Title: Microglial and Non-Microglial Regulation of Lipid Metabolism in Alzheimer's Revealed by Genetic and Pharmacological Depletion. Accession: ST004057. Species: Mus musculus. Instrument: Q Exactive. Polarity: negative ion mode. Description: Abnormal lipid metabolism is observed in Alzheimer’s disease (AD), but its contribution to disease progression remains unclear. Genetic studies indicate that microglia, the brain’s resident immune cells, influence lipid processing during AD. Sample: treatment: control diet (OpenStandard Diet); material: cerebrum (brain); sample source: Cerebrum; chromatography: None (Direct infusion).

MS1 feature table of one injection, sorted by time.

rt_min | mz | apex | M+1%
1.02 | 852.936 | 2.0e4 | -
1.03 | 574.974 | 2.9e4 | -
1.03 | 575.956 | 2.7e4 | -
1.03 | 888.935 | 2.7e4 | -
1.03 | 584.962 | 2.4e4 | -
1.03 | 690.962 | 2.2e4 | -
1.03 | 927.934 | 2.2e4 | -
1.03 | 620.960 | 2.1e4 | -
1.03 | 702.946 | 1.8e4 | -
1.04 | 684.956 | 3.5e4 | -
1.04 | 576.969 | 3.5e4 | -
1.04 | 884.943 | 3.2e4 | -
1.04 | 602.969 | 3.2e4 | -
1.04 | 786.929 | 3.1e4 | -
1.04 | 586.958 | 3.0e4 | -
1.04 | 959.250 | 2.6e4 | -
1.04 | 652.965 | 2.4e4 | -
1.04 | 740.959 | 2.3e4 | -
1.04 | 642.961 | 2.2e4 | -
1.04 | 624.970 | 2.2e4 | -
1.04 | 713.228 | 2.2e4 | -
1.04 | 570.946 | 2.0e4 | -
1.04 | 860.636 | 1.9e4 | -
1.04 | 987.916 | 1.9e4 | -
1.05 | 742.955 | 2.7e4 | -
1.07 | 726.438 | 3.5e4 | -
1.07 | 818.951 | 2.5e4 | -
1.07 | 824.959 | 1.6e4 | -
1.08 | 619.308 | 1.6e4 | -
1.09 | 553.219 | 2.0e4 | -
1.12 | 802.956 | 3.3e4 | -
1.13 | 657.532 | 3.5e4 | -
1.13 | 954.839 | 3.0e4 | -
1.14 | 862.651 | 3.4e4 | -
1.14 | 586.862 | 3.1e4 | -
1.14 | 749.407 | 2.5e4 | -
1.15 | 634.335 | 3.5e4 | -
1.16 | 993.924 | 3.6e4 | -
1.16 | 907.923 | 3.5e4 | -
1.16 | 638.294 | 3.4e4 | -
1.16 | 802.513 | 3.0e4 | -
1.17 | 702.963 | 2.8e4 | -
1.18 | 797.546 | 3.5e4 | -
1.20 | 668.444 | 3.5e4 | -
1.22 | 773.489 | 2.9e4 | -
1.23 | 609.452 | 3.6e4 | -
1.23 | 723.454 | 3.3e4 | -
1.23 | 736.438 | 2.9e4 | -
1.25 | 586.494 | 2.8e4 | -
1.26 | 635.448 | 3.6e4 | -
1.26 | 721.519 | 3.5e4 | -
1.26 | 822.524 | 3.2e4 | -
1.26 | 944.884 | 3.2e4 | -
1.26 | 916.919 | 3.1e4 | -
1.26 | 736.985 | 3.6e4 | 135
1.26 | 593.951 | 3.6e4 | -
1.26 | 765.307 | 3.6e4 | -
1.26 | 784.935 | 3.6e4 | -
1.26 | 733.234 | 3.0e4 | -
1.26 | 588.301 | 2.9e4 | -
1.27 | 620.417 | 3.3e4 | -
1.27 | 651.385 | 3.3e4 | -
1.27 | 940.924 | 3.2e4 | -
1.27 | 831.535 | 3.1e4 | -
1.27 | 806.544 | 3.0e4 | -
1.28 | 573.289 | 3.4e4 | -
1.29 | 894.941 | 3.6e4 | -
1.30 | 553.184 | 3.3e4 | -
1.30 | 818.527 | 3.2e4 | -
1.30 | 653.306 | 3.2e4 | -
1.30 | 581.292 | 2.9e4 | -
1.30 | 772.483 | 2.8e4 | -
1.32 | 966.916 | 3.6e4 | -
1.32 | 650.401 | 3.4e4 | -
1.32 | 817.532 | 3.2e4 | -
1.33 | 802.956 | 3.4e4 | -
1.33 | 864.567 | 3.4e4 | -
1.33 | 842.587 | 3.3e4 | -
1.33 | 645.910 | 3.3e4 | -
1.34 | 825.452 | 3.6e4 | -
1.34 | 802.513 | 3.6e4 | -
1.34 | 575.268 | 3.6e4 | -
1.35 | 738.958 | 3.6e4 | -
1.35 | 735.978 | 3.6e4 | -
1.36 | 993.924 | 3.6e4 | -
1.36 | 754.572 | 3.5e4 | -
1.36 | 601.258 | 3.5e4 | -
1.36 | 620.960 | 3.4e4 | -
1.37 | 568.537 | 3.4e4 | -
1.37 | 826.513 | 3.2e4 | -
1.37 | 911.888 | 3.2e4 | -
1.39 | 609.452 | 3.2e4 | -
1.40 | 624.299 | 3.4e4 | -
1.40 | 723.454 | 3.6e4 | -
1.42 | 802.512 | 3.0e4 | -
1.42 | 712.369 | 2.9e4 | -
1.43 | 823.530 | 2.7e4 | -
1.43 | 607.456 | 2.7e4 | -
1.44 | 602.251 | 3.6e4 | -
1.44 | 628.909 | 3.2e4 | -
1.45 | 653.306 | 3.5e4 | -
1.45 | 772.483 | 3.5e4 | -
1.45 | 704.958 | 3.0e4 | -
1.45 | 726.499 | 2.9e4 | -
1.46 | 854.495 | 3.2e4 | -
1.46 | 653.461 | 3.2e4 | -
1.46 | 613.278 | 3.0e4 | -
1.49 | 760.985 | 3.3e4 | -
1.50 | 841.531 | 3.2e4 | -
1.51 | 586.862 | 3.4e4 | -
1.51 | 633.323 | 3.3e4 | -
1.51 | 609.452 | 3.1e4 | -
1.51 | 655.460 | 2.7e4 | -
1.52 | 940.924 | 3.4e4 | -
1.52 | 688.390 | 3.2e4 | -
1.53 | 861.546 | 3.2e4 | -
1.53 | 860.589 | 3.0e4 | -
1.53 | 657.532 | 3.3e4 | -
1.53 | 802.956 | 2.9e4 | -
1.53 | 747.477 | 2.8e4 | -
1.54 | 757.935 | 3.4e4 | -
1.55 | 842.426 | 3.5e4 | -
1.55 | 703.402 | 3.3e4 | -
1.55 | 623.435 | 3.0e4 | -
1.55 | 602.252 | 3.0e4 | -
1.56 | 720.470 | 3.1e4 | -
1.57 | 779.561 | 2.9e4 | -
1.57 | 595.913 | 2.8e4 | -
1.58 | 825.452 | 3.5e4 | -
1.58 | 623.465 | 3.5e4 | -
1.58 | 774.526 | 3.5e4 | -
1.58 | 975.419 | 3.4e4 | -
1.58 | 744.432 | 3.1e4 | -
1.58 | 808.568 | 2.6e4 | -
1.60 | 581.273 | 3.1e4 | -
1.60 | 691.373 | 3.1e4 | -
1.62 | 689.386 | 3.3e4 | -
1.62 | 633.324 | 2.8e4 | -
1.63 | 688.390 | 3.3e4 | -
1.64 | 677.294 | 3.4e4 | -
1.64 | 812.578 | 3.4e4 | -
1.64 | 864.567 | 3.2e4 | -
1.65 | 695.907 | 3.3e4 | -
1.65 | 861.545 | 3.0e4 | -
1.66 | 587.319 | 3.3e4 | -
1.66 | 651.443 | 3.2e4 | -
1.67 | 601.258 | 3.6e4 | -
1.67 | 598.358 | 3.0e4 | -
1.67 | 841.499 | 2.8e4 | -
1.67 | 760.483 | 3.2e4 | -
1.67 | 621.122 | 2.9e4 | -
1.68 | 566.951 | 3.4e4 | -
1.69 | 607.456 | 3.4e4 | -
1.69 | 650.401 | 3.3e4 | -
1.70 | 743.456 | 3.5e4 | -
1.71 | 944.884 | 3.6e4 | -
1.71 | 730.546 | 3.5e4 | -
1.71 | 598.495 | 3.4e4 | -
1.72 | 802.513 | 2.9e4 | -
1.74 | 591.227 | 3.6e4 | -
1.74 | 772.395 | 3.5e4 | -
1.74 | 777.561 | 3.2e4 | -
1.74 | 802.956 | 2.9e4 | -
1.77 | 609.453 | 3.6e4 | -
1.77 | 860.589 | 3.3e4 | -
1.80 | 842.588 | 3.6e4 | -
1.81 | 581.512 | 3.6e4 | -
1.81 | 599.377 | 3.4e4 | -
1.81 | 892.530 | 3.6e4 | -
1.81 | 581.965 | 3.5e4 | -
1.81 | 601.446 | 3.0e4 | -
1.81 | 820.947 | 2.8e4 | -
1.82 | 817.532 | 3.5e4 | -
1.82 | 723.299 | 3.4e4 | -
1.83 | 818.529 | 3.3e4 | -
1.84 | 961.936 | 3.3e4 | -
1.84 | 670.957 | 3.0e4 | -
1.85 | 623.465 | 3.2e4 | -
1.85 | 910.429 | 3.2e4 | -
1.90 | 695.907 | 3.5e4 | -
1.91 | 557.380 | 3.0e4 | -
1.91 | 818.528 | 2.9e4 | -
1.93 | 735.476 | 3.3e4 | 95
1.94 | 730.952 | 3.5e4 | -
1.95 | 552.271 | 3.4e4 | -
1.95 | 886.938 | 3.1e4 | -
1.96 | 623.466 | 2.9e4 | -
1.97 | 842.588 | 3.3e4 | -
2.00 | 984.418 | 3.0e4 | -
2.02 | 721.520 | 3.5e4 | -
2.03 | 834.429 | 3.0e4 | -
2.04 | 602.251 | 3.6e4 | -
2.06 | 846.526 | 3.1e4 | -
2.08 | 860.589 | 3.6e4 | -
2.08 | 689.458 | 3.2e4 | -
2.09 | 812.578 | 3.0e4 | -
2.10 | 573.375 | 3.0e4 | -
2.11 | 854.494 | 3.3e4 | -
2.12 | 860.635 | 3.3e4 | -
2.14 | 581.432 | 3.4e4 | -
2.14 | 948.838 | 2.9e4 | -
2.15 | 861.942 | 3.1e4 | -
2.15 | 940.826 | 2.9e4 | -
2.15 | 817.532 | 3.6e4 | -
2.15 | 826.514 | 2.9e4 | -
2.16 | 598.359 | 3.6e4 | -
2.17 | 598.495 | 3.1e4 | -
2.17 | 818.529 | 3.1e4 | -
2.18 | 880.942 | 3.2e4 | -
2.19 | 725.491 | 3.6e4 | -
2.19 | 581.512 | 3.2e4 | -
2.20 | 623.351 | 3.6e4 | -
2.23 | 750.480 | 3.4e4 | -
2.24 | 743.940 | 3.3e4 | -
2.24 | 815.561 | 3.1e4 | -
2.24 | 743.540 | 3.0e4 | -
2.25 | 595.913 | 3.3e4 | -
2.26 | 601.258 | 3.5e4 | -
2.26 | 797.546 | 3.4e4 | -
2.27 | 779.576 | 3.3e4 | -
2.27 | 742.383 | 2.9e4 | -
2.28 | 844.604 | 3.1e4 | -
2.28 | 650.401 | 2.8e4 | -
2.29 | 689.386 | 3.2e4 | -
2.30 | 593.951 | 3.6e4 | -
2.30 | 796.444 | 3.5e4 | -
2.30 | 601.514 | 3.3e4 | -
2.30 | 568.967 | 3.1e4 | -
2.32 | 688.390 | 3.4e4 | -
2.33 | 818.434 | 3.6e4 | -
2.34 | 961.884 | 3.4e4 | -
2.35 | 779.560 | 3.2e4 | -
2.35 | 591.475 | 3.2e4 | -
2.35 | 826.554 | 2.7e4 | -
2.36 | 611.093 | 2.9e4 | -
2.37 | 721.500 | 3.2e4 | -
2.38 | 641.424 | 3.3e4 | -
2.40 | 657.532 | 3.4e4 | -
2.40 | 769.390 | 3.1e4 | -
2.41 | 802.513 | 3.7e4 | -
2.41 | 823.579 | 3.6e4 | -
2.41 | 581.273 | 3.5e4 | -
2.41 | 826.513 | 3.4e4 | -
2.42 | 828.458 | 3.6e4 | -
2.42 | 639.460 | 3.1e4 | -
2.42 | 901.425 | 2.7e4 | -
2.43 | 653.461 | 3.5e4 | -
2.43 | 658.948 | 3.4e4 | -
2.43 | 653.306 | 3.1e4 | -
2.44 | 802.956 | 3.5e4 | -
2.45 | 803.561 | 3.5e4 | -
2.45 | 787.565 | 2.9e4 | -
2.47 | 857.928 | 3.4e4 | -
2.48 | 613.393 | 3.0e4 | -
2.49 | 656.941 | 2.9e4 | -
2.49 | 560.958 | 2.8e4 | -
2.50 | 723.454 | 3.5e4 | -
2.50 | 625.292 | 3.0e4 | -
2.51 | 668.961 | 3.3e4 | -
2.52 | 802.956 | 3.0e4 | -
2.53 | 902.950 | 3.0e4 | -
2.53 | 862.977 | 2.8e4 | -
2.53 | 825.452 | 2.7e4 | -
2.54 | 577.453 | 3.3e4 | -
2.54 | 802.513 | 3.2e4 | -
2.54 | 587.501 | 3.0e4 | -
2.55 | 688.390 | 3.2e4 | -
2.56 | 678.906 | 2.5e4 | -
2.56 | 840.932 | 3.1e4 | -
2.57 | 874.927 | 3.1e4 | -
2.57 | 831.535 | 2.9e4 | -
2.57 | 601.258 | 2.8e4 | -
2.57 | 750.480 | 2.8e4 | -
2.58 | 721.499 | 3.5e4 | -
2.58 | 907.923 | 3.1e4 | -
2.58 | 667.322 | 2.8e4 | -
2.59 | 853.576 | 3.0e4 | -
2.59 | 983.843 | 2.8e4 | -
2.59 | 737.591 | 2.8e4 | -
2.59 | 588.301 | 2.7e4 | -
2.59 | 886.937 | 2.6e4 | -
2.60 | 807.534 | 3.3e4 | -
2.61 | 892.615 | 3.3e4 | -
2.61 | 778.899 | 3.1e4 | -
2.64 | 639.461 | 2.6e4 | -
2.66 | 640.294 | 3.6e4 | -
2.66 | 624.299 | 3.5e4 | -
2.66 | 602.507 | 3.4e4 | -
2.66 | 631.382 | 3.3e4 | -
2.66 | 742.383 | 3.2e4 | -
2.66 | 911.556 | 3.1e4 | -
2.66 | 667.322 | 3.1e4 | -
2.66 | 916.919 | 2.6e4 | -
2.67 | 802.956 | 3.5e4 | -
2.67 | 553.185 | 3.2e4 | -
2.67 | 907.530 | 2.7e4 | -
2.68 | 862.651 | 3.4e4 | -
2.68 | 751.503 | 3.3e4 | -
2.68 | 855.498 | 3.1e4 | -
2.69 | 948.859 | 2.9e4 | -
2.70 | 568.537 | 3.6e4 | -
2.70 | 801.403 | 3.5e4 | -
2.70 | 723.977 | 3.0e4 | -
2.70 | 801.545 | 3.0e4 | -
2.70 | 848.495 | 2.7e4 | -
2.70 | 630.375 | 3.4e4 | -
2.70 | 734.939 | 3.2e4 | -
2.70 | 673.552 | 3.2e4 | -
2.72 | 713.492 | 3.5e4 | -
2.72 | 862.976 | 3.4e4 | -
2.72 | 844.604 | 3.1e4 | -
2.73 | 825.452 | 3.4e4 | -
2.73 | 815.561 | 3.1e4 | -
2.73 | 853.576 | 2.8e4 | -
2.74 | 723.454 | 3.6e4 | -
2.74 | 831.535 | 3.5e4 | -
2.74 | 840.933 | 3.1e4 | -
2.75 | 856.568 | 3.3e4 | -
2.75 | 841.499 | 3.1e4 | -
2.75 | 961.935 | 2.4e4 | -
2.76 | 713.271 | 3.6e4 | -
2.76 | 837.580 | 2.9e4 | -
2.76 | 607.470 | 3.0e4 | -
2.77 | 639.461 | 3.3e4 | -
2.77 | 789.525 | 2.6e4 | -
2.78 | 640.946 | 3.6e4 | -
2.78 | 820.560 | 2.7e4 | -
2.78 | 641.536 | 2.3e4 | -
2.79 | 950.921 | 3.5e4 | -
2.79 | 948.859 | 3.3e4 | -
2.79 | 784.484 | 3.1e4 | -
2.80 | 658.443 | 2.5e4 | -
2.82 | 850.520 | 3.1e4 | -
2.83 | 892.616 | 2.8e4 | -
2.83 | 625.293 | 2.3e4 | -
2.83 | 983.916 | 2.3e4 | -
2.85 | 681.355 | 3.3e4 | -
2.85 | 820.947 | 2.7e4 | -
2.86 | 599.378 | 2.4e4 | -
2.87 | 834.946 | 3.4e4 | -
2.87 | 844.944 | 3.4e4 | -
2.88 | 766.394 | 3.5e4 | -
2.88 | 751.503 | 3.4e4 | -
2.88 | 944.803 | 3.0e4 | -
2.88 | 678.402 | 2.7e4 | -
2.89 | 721.500 | 3.5e4 | -
2.89 | 893.489 | 3.3e4 | -
2.89 | 853.576 | 2.9e4 | -
2.89 | 787.566 | 2.8e4 | -
2.90 | 943.424 | 3.4e4 | -
2.90 | 802.513 | 2.9e4 | -
2.90 | 653.306 | 3.2e4 | -
2.90 | 789.525 | 2.4e4 | -
2.91 | 658.938 | 3.0e4 | -
2.91 | 847.529 | 2.6e4 | -
2.92 | 774.935 | 3.6e4 | -
2.93 | 902.931 | 3.3e4 | -
2.93 | 806.433 | 2.7e4 | -
2.94 | 560.958 | 2.5e4 | -
2.95 | 888.847 | 3.0e4 | -
2.96 | 625.292 | 3.5e4 | -
2.96 | 565.281 | 3.2e4 | -
2.97 | 886.938 | 3.1e4 | -
2.97 | 575.268 | 3.1e4 | -
2.97 | 782.495 | 3.2e4 | -
2.97 | 574.954 | 2.9e4 | -
2.98 | 856.567 | 3.0e4 | -
2.98 | 876.620 | 3.0e4 | -
2.98 | 585.471 | 2.9e4 | -
2.98 | 783.930 | 2.6e4 | -
2.99 | 796.445 | 3.5e4 | -
3.00 | 807.533 | 3.6e4 | -
3.00 | 845.563 | 3.4e4 | -
3.00 | 933.920 | 3.3e4 | -
3.01 | 688.390 | 3.6e4 | -
3.01 | 751.502 | 3.3e4 | -
3.01 | 568.537 | 3.1e4 | -
3.01 | 943.538 | 2.9e4 | -
3.02 | 769.390 | 3.5e4 | -
3.02 | 683.469 | 3.3e4 | -
3.02 | 591.475 | 3.2e4 | -
3.03 | 653.306 | 3.4e4 | -
3.03 | 868.560 | 3.1e4 | -
3.03 | 917.486 | 2.8e4 | -
3.04 | 713.491 | 3.0e4 | -
3.04 | 823.530 | 2.5e4 | -
3.05 | 983.842 | 3.2e4 | -
3.07 | 574.955 | 3.4e4 | -
3.07 | 667.322 | 3.4e4 | -
3.07 | 717.524 | 2.7e4 | -
3.07 | 585.326 | 2.7e4 | -
3.07 | 862.977 | 2.5e4 | -
3.08 | 998.867 | 2.6e4 | -
3.08 | 682.475 | 2.5e4 | -
3.10 | 820.560 | 3.4e4 | -
3.10 | 724.498 | 3.0e4 | -
3.10 | 745.555 | 2.9e4 | -
3.10 | 820.947 | 2.9e4 | -
3.10 | 856.567 | 2.8e4 | -
3.12 | 861.942 | 3.2e4 | -
